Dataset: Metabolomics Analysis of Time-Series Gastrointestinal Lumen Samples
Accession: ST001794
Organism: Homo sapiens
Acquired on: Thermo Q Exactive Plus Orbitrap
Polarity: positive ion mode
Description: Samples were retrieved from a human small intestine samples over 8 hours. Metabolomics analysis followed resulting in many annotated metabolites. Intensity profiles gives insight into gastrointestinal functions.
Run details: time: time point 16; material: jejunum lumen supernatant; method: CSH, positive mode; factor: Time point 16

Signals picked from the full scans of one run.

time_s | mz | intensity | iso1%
180 | 142.0044 | 2.9e5 | -
180 | 362.9277 | 2.5e5 | -
180 | 356.9108 | 2.3e5 | -
180 | 278.8944 | 2.2e5 | -
180 | 352.8991 | 1.5e5 | -
181 | 226.9523 | 8.8e5 | -
181 | 139.1235 | 6.9e5 | -
181 | 588.4495 | 3.8e5 | 41
181 | 188.0551 | 2.3e5 | -
181 | 602.4652 | 2.2e5 | -
181 | 225.2102 | 1.6e5 | -
181 | 818.6235 | 1.5e5 | -
181 | 424.8984 | 1.4e5 | -
181 | 716.4761 | 1.4e5 | -
181 | 545.3820 | 1.3e5 | -
181 | 381.3000 | 1.2e5 | -
181 | 414.2714 | 1.7e5 | -
181 | 774.5974 | 1.6e5 | -
181 | 196.1599 | 1.5e5 | -
181 | 216.9236 | 3.4e5 | -
181 | 439.3225 | 1.5e5 | -
182 | 430.9153 | 2.5e5 | -
182 | 158.9647 | 1.9e5 | -
182 | 420.8866 | 1.4e5 | -
182 | 294.9402 | 1.3e5 | -
182 | 250.1789 | 7.9e5 | -
182 | 430.3657 | 6.3e5 | -
182 | 388.3954 | 5.1e5 | 27
182 | 424.2841 | 2.7e5 | -
182 | 730.5708 | 2.2e5 | 50
183 | 459.4176 | 4.5e5 | -
183 | 131.1629 | 4.3e5 | -
183 | 193.1595 | 3.7e5 | -
183 | 175.1489 | 3.0e5 | -
183 | 686.5434 | 2.7e5 | 53
183 | 211.1704 | 2.6e5 | -
183 | 343.3332 | 2.3e5 | -
183 | 417.3702 | 2.2e5 | -
183 | 208.1707 | 2.1e5 | -
183 | 565.2296 | 2.0e5 | -
183 | 181.1595 | 2.0e5 | -
183 | 227.2125 | 1.8e5 | -
183 | 163.1487 | 1.6e5 | -
183 | 221.1755 | 1.5e5 | -
183 | 214.1164 | 1.2e5 | -
183 | 270.2438 | 7.3e5 | 23
183 | 328.3223 | 3.8e5 | -
183 | 497.2416 | 3.2e5 | -
183 | 209.1547 | 2.9e5 | -
183 | 429.2537 | 2.5e5 | 20
183 | 266.1737 | 2.4e5 | -
183 | 436.2746 | 2.1e5 | -
183 | 191.1437 | 1.7e5 | -
183 | 173.1332 | 1.5e5 | -
184 | 135.1021 | 5.7e5 | -
184 | 350.2554 | 2.6e5 | -
184 | 455.3360 | 2.3e5 | -
184 | 507.3335 | 1.6e5 | -
184 | 713.6120 | 8.8e5 | -
184 | 253.2537 | 6.7e5 | 19
184 | 236.1685 | 6.3e5 | -
184 | 642.5174 | 4.0e5 | 28
184 | 855.5795 | 3.7e5 | 62
184 | 383.2572 | 2.9e5 | 31
184 | 773.5480 | 2.3e5 | 59
184 | 390.3591 | 1.7e5 | -
184 | 524.3733 | 1.5e5 | -
184 | 214.0644 | 1.4e5 | -
184 | 196.1620 | 1.2e5 | -
185 | 552.4049 | 7.8e5 | 21
185 | 598.4911 | 6.9e5 | 33
185 | 140.0687 | 4.5e5 | -
185 | 511.2848 | 3.9e5 | 28
185 | 741.6455 | 3.9e5 | -
185 | 740.5491 | 2.8e5 | -
185 | 784.6874 | 2.7e5 | 43
185 | 271.2642 | 2.2e5 | -
185 | 534.3609 | 2.1e5 | -
185 | 294.2441 | 1.7e5 | -
185 | 798.7034 | 1.6e5 | 33
185 | 503.2583 | 1.6e5 | -
185 | 449.3238 | 1.2e5 | -
186 | 554.4649 | 6.7e5 | 36
186 | 332.2960 | 2.2e5 | -
186 | 334.3118 | 2.2e5 | -
186 | 196.1810 | 1.9e5 | -
186 | 301.1956 | 1.7e5 | -
186 | 302.1417 | 1.3e5 | -
186 | 359.3281 | 1.2e5 | -
186 | 142.0043 | 3.4e5 | -
186 | 341.3178 | 1.6e5 | -
186 | 138.0919 | 1.1e5 | -
187 | 510.4384 | 6.1e5 | 32
187 | 451.3045 | 4.0e5 | 32
187 | 446.3492 | 3.6e5 | -
187 | 474.3804 | 2.7e5 | -
188 | 135.1021 | 5.5e5 | -
188 | 509.3843 | 2.3e5 | -
188 | 466.4120 | 6.1e5 | 31
188 | 395.2783 | 2.6e5 | 15
188 | 294.9400 | 1.4e5 | -
188 | 288.9232 | 5.1e5 | -
188 | 220.9351 | 2.7e5 | -
188 | 356.9106 | 2.1e5 | -
188 | 278.8943 | 2.1e5 | -
188 | 579.4289 | 1.7e5 | -
189 | 422.3857 | 4.2e5 | -
189 | 216.9235 | 3.4e5 | -
189 | 420.8868 | 1.8e5 | -
189 | 352.8991 | 1.4e5 | -
189 | 225.2101 | 1.3e5 | -
189 | 218.9206 | 1.2e5 | -
189 | 472.9038 | 1.2e5 | -
189 | 346.8823 | 1.2e5 | -
189 | 362.9276 | 2.8e5 | -
189 | 429.2415 | 1.8e5 | 20
189 | 557.4161 | 1.5e5 | -
189 | 424.8982 | 1.3e5 | -
189 | 414.8698 | 1.2e5 | -
190 | 430.9153 | 2.3e5 | -
190 | 158.9647 | 1.8e5 | -
190 | 456.4064 | 1.7e5 | 47
190 | 535.4023 | 1.3e5 | -
190 | 466.8870 | 1.3e5 | -
190 | 214.0340 | 6.2e5 | -
190 | 378.3594 | 3.0e5 | -
190 | 435.3236 | 2.1e5 | -
190 | 385.2364 | 1.4e5 | -
191 | 214.1061 | 4.6e5 | -
191 | 356.2806 | 3.3e5 | -
191 | 249.1857 | 3.0e5 | -
191 | 408.3122 | 2.8e5 | 39
191 | 450.3595 | 1.3e5 | -
191 | 519.3726 | 6.2e5 | -
191 | 547.2403 | 1.3e5 | -
191 | 558.2731 | 1.3e5 | -
192 | 575.4357 | 4.6e5 | -
192 | 561.4196 | 4.3e5 | -
192 | 297.2912 | 1.2e5 | -
192 | 140.0687 | 6.7e5 | -
192 | 236.1685 | 6.2e5 | -
192 | 483.2646 | 4.5e5 | 31
192 | 142.0043 | 4.0e5 | -
192 | 460.3459 | 3.1e5 | -
192 | 465.3013 | 3.0e5 | -
192 | 491.3409 | 2.9e5 | -
192 | 844.5989 | 2.5e5 | -
192 | 443.3496 | 2.2e5 | -
192 | 318.2417 | 2.0e5 | -
192 | 214.1128 | 1.8e5 | -
192 | 159.0272 | 1.6e5 | -
193 | 1225.8901 | 7.1e5 | 75
193 | 265.2536 | 5.5e5 | -
193 | 608.4172 | 3.7e5 | 42
193 | 551.2526 | 3.2e5 | -
193 | 1646.1748 | 2.6e5 | 120
193 | 840.6410 | 4.0e5 | 65
193 | 363.2542 | 4.3e5 | 21
193 | 472.4012 | 3.9e5 | -
193 | 506.2719 | 2.7e5 | -
194 | 557.2693 | 6.3e5 | -
194 | 619.2401 | 1.8e5 | -
194 | 167.0347 | 1.8e5 | -
194 | 683.2156 | 1.4e5 | -
194 | 811.5723 | 3.7e5 | 63
194 | 214.0646 | 1.2e5 | -
195 | 430.9153 | 2.2e5 | -
195 | 429.2416 | 4.2e5 | -
195 | 288.9231 | 3.3e5 | -
195 | 362.9275 | 2.3e5 | -
195 | 420.8865 | 1.4e5 | -
195 | 352.8991 | 1.2e5 | -
196 | 336.2909 | 4.2e5 | -
196 | 343.3333 | 2.1e5 | -
196 | 341.3178 | 1.5e5 | -
196 | 225.1968 | 1.2e5 | -
196 | 310.3116 | 6.9e5 | 23
196 | 214.1491 | 6.3e5 | 8
196 | 571.4053 | 1.2e5 | -
197 | 274.2752 | 4.2e5 | -
197 | 607.3607 | 3.9e5 | 50
197 | 580.4233 | 2.7e5 | -
197 | 369.3525 | 2.5e5 | -
197 | 241.1744 | 2.1e5 | -
197 | 453.3200 | 1.7e5 | -
197 | 196.1598 | 1.7e5 | -
197 | 332.2935 | 3.7e5 | -
197 | 425.3064 | 3.4e5 | -
197 | 158.9647 | 2.1e5 | -
197 | 298.2753 | 1.6e5 | -
197 | 121.0289 | 1.5e5 | -
197 | 725.5325 | 1.5e5 | -
197 | 457.3304 | 1.4e5 | -
198 | 320.2573 | 5.6e5 | 19
198 | 362.2382 | 5.4e5 | -
198 | 389.1989 | 5.1e5 | -
198 | 282.2803 | 4.2e5 | 29
198 | 603.4686 | 3.7e5 | -
198 | 585.3782 | 3.7e5 | -
198 | 339.2222 | 3.6e5 | -
